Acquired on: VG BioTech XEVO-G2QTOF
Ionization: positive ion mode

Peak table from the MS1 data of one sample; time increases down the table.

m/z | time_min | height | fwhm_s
267.274 | 10.76 | 2.1e2 | 3
132.530 | 10.76 | 1.2e2 | 2
153.125 | 10.76 | 1.2e2 | 5
355.100 | 10.77 | 1.2e2 | 3
112.515 | 10.78 | 2.3e2 | 2
255.233 | 10.78 | 2.2e2 | 2
142.118 | 10.78 | 2.1e2 | 1
131.535 | 10.79 | 1.7e2 | 1
153.131 | 10.79 | 1.4e2 | 2
297.247 | 10.82 | 1.8e2 | 2
524.374 | 10.82 | 1.7e2 | 6
163.036 | 10.83 | 2.4e2 | 4
190.960 | 10.83 | 1.9e2 | 3
449.114 | 10.83 | 2.3e2 | 3
503.347 | 10.83 | 1.5e2 | 4
85.077 | 10.84 | 2.5e2 | 3
147.934 | 10.84 | 2.1e2 | 1
173.131 | 10.84 | 1.9e2 | 4
607.251 | 10.84 | 1.5e2 | 5
363.305 | 10.85 | 1.8e2 | 2
408.368 | 10.85 | 1.7e2 | 4
547.374 | 10.85 | 1.4e2 | 2
171.136 | 10.85 | 1.3e2 | 4
299.265 | 10.85 | 1.2e2 | 5
319.282 | 10.86 | 3.2e2 | 2
592.395 | 10.86 | 1.2e2 | 2
381.082 | 10.86 | 3.6e2 | 3
570.458 | 10.86 | 2.2e2 | 2
452.386 | 10.86 | 1.5e2 | 2
353.089 | 10.87 | 1.9e2 | 6
171.154 | 10.87 | 1.5e2 | 5
553.442 | 10.87 | 1.4e2 | 8
95.086 | 10.87 | 1.2e2 | 13
383.255 | 10.88 | 4.8e2 | 4
591.391 | 10.88 | 3.6e2 | 9
584.610 | 10.88 | 1.7e2 | 3
259.205 | 10.88 | 1.7e2 | 12
81.070 | 10.88 | 1.3e2 | 4
547.363 | 10.88 | 4.4e2 | 3
465.374 | 10.88 | 3.7e2 | 4
636.419 | 10.88 | 2.8e2 | 2
163.039 | 10.88 | 2.7e2 | 5
399.263 | 10.88 | 2.0e2 | 6
299.200 | 10.88 | 1.6e2 | 13
553.420 | 10.88 | 1.3e2 | 2
422.354 | 10.88 | 1.3e2 | 4
526.437 | 10.89 | 4.1e2 | 8
223.989 | 10.89 | 3.9e2 | 6
614.480 | 10.89 | 2.6e2 | 10
570.470 | 10.89 | 2.1e2 | 8
241.217 | 10.89 | 2.1e2 | 12
90.506 | 10.89 | 1.7e2 | 8
202.180 | 10.89 | 1.5e2 | 3
135.114 | 10.89 | 1.4e2 | 4
97.099 | 10.89 | 1.3e2 | 5
554.446 | 10.89 | 1.2e2 | 4
598.617 | 10.90 | 4.5e2 | 6
279.229 | 10.90 | 4.2e2 | 10
299.256 | 10.90 | 2.8e2 | 6
466.399 | 10.90 | 2.6e2 | 3
723.472 | 10.90 | 2.5e2 | 10
422.390 | 10.90 | 1.8e2 | 6
242.285 | 10.90 | 1.7e2 | 3
612.641 | 10.90 | 1.6e2 | 2
123.117 | 10.90 | 1.6e2 | 4
137.131 | 10.90 | 1.3e2 | 11
153.124 | 10.91 | 3.5e2 | 6
265.250 | 10.91 | 3.2e2 | 7
570.447 | 10.91 | 2.9e2 | 10
352.331 | 10.91 | 2.8e2 | 8
373.263 | 10.91 | 2.6e2 | 3
109.100 | 10.91 | 2.5e2 | 5
592.398 | 10.91 | 2.2e2 | 7
465.367 | 10.91 | 2.1e2 | 10
548.364 | 10.91 | 2.0e2 | 11
235.180 | 10.91 | 2.0e2 | 7
247.247 | 10.91 | 1.8e2 | 4
746.572 | 10.91 | 1.6e2 | 5
150.026 | 10.91 | 1.5e2 | 6
510.415 | 10.91 | 1.2e2 | 7
182.962 | 10.91 | 1.2e2 | 7
547.354 | 10.92 | 4.7e2 | 4
449.106 | 10.92 | 3.9e2 | 9
352.316 | 10.92 | 3.7e2 | 5
591.383 | 10.92 | 3.5e2 | 8
225.161 | 10.92 | 3.4e2 | 7
422.382 | 10.92 | 3.3e2 | 7
679.434 | 10.92 | 3.2e2 | 9
702.539 | 10.92 | 2.9e2 | 5
635.400 | 10.92 | 2.9e2 | 5
321.225 | 10.92 | 2.1e2 | 9
282.249 | 10.92 | 2.1e2 | 13
177.056 | 10.92 | 1.3e2 | 9
679.468 | 10.92 | 1.2e2 | 6
433.148 | 10.92 | 1.2e2 | 8
315.197 | 10.93 | 4.0e2 | 6
167.110 | 10.93 | 3.6e2 | 7
633.397 | 10.93 | 3.4e2 | 8
399.247 | 10.93 | 3.0e2 | 4
163.109 | 10.93 | 2.9e2 | 8
227.199 | 10.93 | 2.9e2 | 8
635.428 | 10.93 | 2.8e2 | 7
316.199 | 10.93 | 2.6e2 | 7
233.157 | 10.93 | 2.3e2 | 6
170.094 | 10.93 | 2.3e2 | 10
245.110 | 10.93 | 2.2e2 | 8
365.249 | 10.93 | 2.1e2 | 8
291.192 | 10.93 | 2.1e2 | 6
417.282 | 10.93 | 2.1e2 | 10
548.349 | 10.93 | 2.0e2 | 5
767.495 | 10.93 | 1.9e2 | 9
341.218 | 10.93 | 1.7e2 | 6
213.221 | 10.93 | 1.6e2 | 8
504.327 | 10.93 | 1.5e2 | 9
473.308 | 10.93 | 1.4e2 | 8
237.146 | 10.93 | 1.4e2 | 8
213.185 | 10.93 | 1.2e2 | 11
631.399 | 10.97 | 2.6e2 | 7
187.128 | 10.97 | 2.4e2 | 9
163.115 | 10.97 | 2.0e2 | 6
381.254 | 10.97 | 2.0e2 | 9
658.507 | 10.97 | 1.8e2 | 16
391.269 | 10.97 | 1.5e2 | 8
282.278 | 10.97 | 1.4e2 | 6
354.395 | 10.97 | 1.2e2 | 6
547.369 | 10.98 | 3.8e2 | 12
371.260 | 10.98 | 3.6e2 | 12
235.136 | 10.98 | 2.6e2 | 10
289.179 | 10.98 | 2.0e2 | 7
394.351 | 10.98 | 1.9e2 | 8
655.389 | 10.98 | 1.5e2 | 8
284.910 | 10.98 | 1.3e2 | 6
277.213 | 10.98 | 1.2e2 | 8
407.258 | 10.98 | 1.2e2 | 9
297.239 | 11.00 | 3.6e2 | 6
438.379 | 11.00 | 3.6e2 | 11
268.083 | 11.00 | 3.2e2 | 4
503.348 | 11.00 | 3.0e2 | 3
365.167 | 11.00 | 2.2e2 | 6
239.147 | 11.00 | 1.7e2 | 9
136.021 | 11.01 | 2.5e2 | 14
179.065 | 11.03 | 2.4e2 | 8
269.250 | 11.03 | 2.3e2 | 8
251.186 | 11.03 | 2.2e2 | 9
182.984 | 11.03 | 1.8e2 | 13
158.153 | 11.03 | 1.7e2 | 8
136.024 | 11.03 | 1.6e2 | 6
100.076 | 11.03 | 1.5e2 | 12
268.072 | 11.03 | 1.4e2 | 8
482.394 | 11.03 | 1.2e2 | 11
207.159 | 11.04 | 4.5e2 | 8
279.233 | 11.04 | 4.2e2 | 9
356.352 | 11.04 | 4.0e2 | 3
153.132 | 11.04 | 2.7e2 | 9
371.253 | 11.04 | 2.1e2 | 8
151.093 | 11.04 | 1.7e2 | 10
614.486 | 11.04 | 1.6e2 | 9
112.089 | 11.04 | 1.5e2 | 11
634.451 | 11.04 | 1.3e2 | 12
104.108 | 11.05 | 4.0e2 | 10
563.193 | 11.05 | 3.2e2 | 8
130.160 | 11.05 | 3.2e2 | 11
293.210 | 11.05 | 2.7e2 | 13
112.086 | 11.05 | 2.4e2 | 9
526.429 | 11.05 | 2.4e2 | 5
766.536 | 11.05 | 2.0e2 | 6
102.073 | 11.05 | 1.8e2 | 9
746.562 | 11.05 | 1.5e2 | 9
549.184 | 11.05 | 1.2e2 | 10
240.152 | 11.07 | 3.5e2 | 9
525.227 | 11.07 | 3.1e2 | 12
611.305 | 11.07 | 2.6e2 | 8
459.316 | 11.07 | 2.5e2 | 10
767.509 | 11.07 | 1.5e2 | 6
612.327 | 11.07 | 1.5e2 | 6
295.220 | 11.10 | 2.6e2 | 12
182.190 | 11.10 | 2.0e2 | 11
279.158 | 11.10 | 1.7e2 | 8
343.229 | 11.10 | 1.6e2 | 8
267.275 | 11.11 | 2.4e2 | 11
609.269 | 11.11 | 2.3e2 | 8
114.091 | 11.11 | 1.2e2 | 14
611.325 | 11.13 | 3.1e2 | 8
723.464 | 11.13 | 1.7e2 | 7
88.075 | 11.13 | 1.6e2 | 13
811.508 | 11.13 | 1.4e2 | 7
289.136 | 11.14 | 2.2e2 | 8
112.090 | 11.14 | 2.1e2 | 4
158.117 | 11.15 | 3.4e2 | 11
226.186 | 11.15 | 3.2e2 | 8
547.348 | 11.15 | 1.2e2 | 8
198.147 | 11.16 | 2.7e2 | 3
781.509 | 11.16 | 2.6e2 | 4
622.261 | 11.16 | 2.0e2 | 5
268.087 | 11.16 | 1.6e2 | 4
607.282 | 11.16 | 1.5e2 | 4
106.903 | 11.16 | 1.4e2 | 15
391.275 | 11.18 | 1.9e2 | 8
103.955 | 11.18 | 1.8e2 | 10
235.181 | 11.19 | 4.7e2 | 14
391.286 | 11.19 | 4.0e2 | 18
170.098 | 11.19 | 2.3e2 | 18
142.099 | 11.19 | 2.2e2 | 8
811.422 | 11.19 | 2.0e2 | 6
649.426 | 11.19 | 1.8e2 | 9
595.293 | 11.19 | 1.5e2 | 2
525.207 | 11.20 | 2.5e2 | 8
297.241 | 11.20 | 2.3e2 | 7
584.468 | 11.20 | 2.3e2 | 4
605.404 | 11.20 | 2.1e2 | 6
169.086 | 11.20 | 1.8e2 | 19
270.281 | 11.23 | 4.2e2 | 6
354.407 | 11.23 | 3.7e2 | 7
289.147 | 11.23 | 2.8e2 | 8
517.355 | 11.23 | 2.5e2 | 6
693.468 | 11.23 | 1.4e2 | 7
191.954 | 11.23 | 1.2e2 | 5
242.283 | 11.24 | 2.4e2 | 5
561.373 | 11.24 | 2.0e2 | 8
415.278 | 11.24 | 1.6e2 | 6
158.119 | 11.25 | 4.6e2 | 13
236.141 | 11.25 | 3.8e2 | 16
200.165 | 11.25 | 3.5e2 | 19
679.440 | 11.25 | 2.5e2 | 7
279.231 | 11.25 | 2.4e2 | 9
181.124 | 11.25 | 1.8e2 | 3
187.126 | 11.26 | 2.9e2 | 15
140.108 | 11.26 | 1.5e2 | 4
198.151 | 11.26 | 1.4e2 | 16
584.477 | 11.26 | 1.3e2 | 4
202.179 | 11.28 | 3.8e2 | 22
829.484 | 11.28 | 1.9e2 | 10
184.986 | 11.28 | 1.8e2 | 9
186.982 | 11.28 | 1.5e2 | 9
283.168 | 11.28 | 1.4e2 | 4
233.071 | 11.28 | 1.2e2 | 9
184.131 | 11.29 | 2.6e2 | 11
283.265 | 11.29 | 2.3e2 | 6
365.165 | 11.29 | 2.0e2 | 5
293.214 | 11.29 | 1.5e2 | 6
231.093 | 11.29 | 1.4e2 | 6
401.208 | 11.29 | 1.3e2 | 9
355.409 | 11.29 | 1.3e2 | 13
391.279 | 11.30 | 1.6e2 | 9
635.420 | 11.30 | 1.3e2 | 5
593.252 | 11.30 | 1.2e2 | 8
200.129 | 11.31 | 1.8e2 | 8
270.277 | 11.31 | 1.6e2 | 8
526.239 | 11.31 | 1.6e2 | 5
279.097 | 11.31 | 1.5e2 | 9
693.454 | 11.31 | 1.3e2 | 13
170.094 | 11.33 | 2.4e2 | 8
284.325 | 11.33 | 1.7e2 | 10
532.332 | 11.33 | 1.6e2 | 5
112.015 | 11.33 | 1.2e2 | 12
337.208 | 11.33 | 1.2e2 | 7
112.086 | 11.36 | 4.2e2 | 16
565.157 | 11.36 | 1.9e2 | 9
363.167 | 11.36 | 1.9e2 | 8
237.175 | 11.36 | 1.8e2 | 6
399.196 | 11.36 | 1.8e2 | 9
142.095 | 11.36 | 1.6e2 | 10
677.453 | 11.36 | 1.6e2 | 4
431.182 | 11.36 | 1.6e2 | 9
234.969 | 11.36 | 1.5e2 | 8
527.232 | 11.36 | 1.2e2 | 12
425.159 | 11.36 | 1.2e2 | 7
103.129 | 11.36 | 1.2e2 | 9
353.208 | 11.37 | 3.6e2 | 6
367.188 | 11.37 | 3.1e2 | 19
234.961 | 11.37 | 2.4e2 | 6
409.162 | 11.37 | 2.4e2 | 3
135.078 | 11.37 | 2.0e2 | 8
251.187 | 11.37 | 2.0e2 | 18
354.412 | 11.38 | 4.4e2 | 16
143.126 | 11.38 | 2.9e2 | 9
526.221 | 11.38 | 2.4e2 | 7
184.132 | 11.38 | 2.0e2 | 3
136.020 | 11.38 | 1.8e2 | 9
236.966 | 11.41 | 1.9e2 | 14
383.176 | 11.41 | 1.3e2 | 12
525.219 | 11.42 | 4.8e2 | 14
337.217 | 11.42 | 2.0e2 | 4
648.251 | 11.42 | 1.8e2 | 4
331.157 | 11.42 | 1.8e2 | 3
240.155 | 11.44 | 3.6e2 | 3
284.332 | 11.44 | 2.2e2 | 4
381.169 | 11.44 | 2.1e2 | 13
275.128 | 11.44 | 2.0e2 | 8
200.161 | 11.45 | 3.3e2 | 8
233.082 | 11.45 | 2.3e2 | 17
234.967 | 11.45 | 1.7e2 | 4
527.223 | 11.45 | 1.6e2 | 9
547.363 | 11.45 | 1.2e2 | 11
124.087 | 11.46 | 4.0e2 | 7
631.117 | 11.46 | 2.2e2 | 10
142.099 | 11.46 | 1.3e2 | 8
1029.666 | 11.49 | 4.4e2 | 7
279.153 | 11.49 | 3.5e2 | 6
524.360 | 11.49 | 2.8e2 | 8
920.691 | 11.49 | 2.6e2 | 12
365.174 | 11.49 | 2.2e2 | 17
541.222 | 11.49 | 1.4e2 | 10
480.332 | 11.51 | 3.5e2 | 4
556.328 | 11.51 | 2.3e2 | 5
986.616 | 11.51 | 1.7e2 | 11
502.334 | 11.52 | 2.6e2 | 4
279.161 | 11.52 | 2.4e2 | 7
833.656 | 11.52 | 1.3e2 | 12
832.642 | 11.53 | 4.8e2 | 3
501.839 | 11.53 | 4.4e2 | 8
876.657 | 11.53 | 3.2e2 | 4
236.145 | 11.53 | 3.2e2 | 17
788.605 | 11.55 | 4.5e2 | 5
744.577 | 11.55 | 3.0e2 | 10
512.810 | 11.55 | 3.0e2 | 8
468.777 | 11.55 | 2.3e2 | 8
231.101 | 11.55 | 1.8e2 | 15
246.123 | 11.55 | 1.8e2 | 15
425.153 | 11.55 | 1.8e2 | 12
607.282 | 11.55 | 1.3e2 | 7
810.559 | 11.57 | 4.7e2 | 8
338.340 | 11.57 | 3.0e2 | 14
876.671 | 11.57 | 2.6e2 | 9
678.487 | 11.57 | 2.5e2 | 8
675.440 | 11.57 | 1.7e2 | 8
129.110 | 11.57 | 1.5e2 | 9
591.412 | 11.58 | 3.4e2 | 5
656.517 | 11.58 | 3.3e2 | 8
613.514 | 11.58 | 2.9e2 | 4
679.478 | 11.58 | 2.7e2 | 5
767.535 | 11.58 | 2.6e2 | 8
569.488 | 11.58 | 2.0e2 | 7
182.189 | 11.58 | 1.9e2 | 14
568.461 | 11.58 | 1.8e2 | 8
100.075 | 11.58 | 1.5e2 | 31
656.537 | 11.60 | 4.6e2 | 7
719.382 | 11.60 | 4.3e2 | 6
524.446 | 11.60 | 3.7e2 | 7
943.650 | 11.60 | 1.5e2 | 10
590.420 | 11.64 | 3.0e2 | 8
226.183 | 11.64 | 2.4e2 | 7
170.094 | 11.64 | 2.3e2 | 11
236.961 | 11.64 | 2.1e2 | 13
347.177 | 11.64 | 1.7e2 | 10
788.618 | 11.64 | 1.6e2 | 10
234.963 | 11.64 | 1.2e2 | 12
413.298 | 11.65 | 4.0e2 | 6
240.155 | 11.65 | 3.6e2 | 11
468.277 | 11.65 | 2.4e2 | 12
347.186 | 11.65 | 2.1e2 | 9
720.375 | 11.65 | 1.6e2 | 6
254.152 | 11.66 | 2.9e2 | 12
391.288 | 11.66 | 2.3e2 | 12
143.125 | 11.66 | 1.9e2 | 12
413.190 | 11.66 | 1.2e2 | 6
941.618 | 11.68 | 4.5e2 | 4
766.506 | 11.68 | 2.8e2 | 3
236.958 | 11.68 | 2.4e2 | 22
677.436 | 11.68 | 1.8e2 | 7
331.154 | 11.68 | 1.7e2 | 8
207.161 | 11.68 | 1.6e2 | 11
222.849 | 11.68 | 1.4e2 | 4
656.529 | 11.68 | 1.4e2 | 3
428.990 | 11.68 | 1.4e2 | 10
546.371 | 11.69 | 2.3e2 | 11
399.199 | 11.70 | 2.5e2 | 6
855.588 | 11.70 | 1.9e2 | 4
898.574 | 11.70 | 1.4e2 | 8
700.542 | 11.70 | 1.4e2 | 6
441.297 | 11.70 | 1.3e2 | 6
111.019 | 11.71 | 2.1e2 | 7
367.177 | 11.71 | 1.8e2 | 5
546.393 | 11.71 | 1.7e2 | 9
420.323 | 11.71 | 1.6e2 | 8
345.034 | 11.71 | 1.4e2 | 14
198.149 | 11.71 | 1.3e2 | 16
383.176 | 11.71 | 1.2e2 | 11
231.096 | 11.72 | 3.0e2 | 18
363.157 | 11.72 | 2.3e2 | 9
135.079 | 11.72 | 1.9e2 | 14
811.544 | 11.72 | 1.9e2 | 5
731.134 | 11.72 | 1.6e2 | 5
189.960 | 11.72 | 1.5e2 | 12
368.187 | 11.72 | 1.4e2 | 5
634.452 | 11.72 | 1.3e2 | 5
549.178 | 11.72 | 1.2e2 | 4
225.169 | 11.73 | 3.9e2 | 5
284.325 | 11.73 | 2.1e2 | 6
242.289 | 11.73 | 2.1e2 | 7
383.188 | 11.73 | 2.1e2 | 6
338.337 | 11.73 | 1.9e2 | 7
206.887 | 11.73 | 1.4e2 | 6
129.066 | 11.73 | 1.4e2 | 14
385.195 | 11.73 | 1.2e2 | 6
458.266 | 11.73 | 1.2e2 | 8
365.172 | 11.76 | 3.3e2 | 9
207.158 | 11.76 | 2.6e2 | 12
251.184 | 11.76 | 2.0e2 | 16
565.150 | 11.76 | 1.6e2 | 8
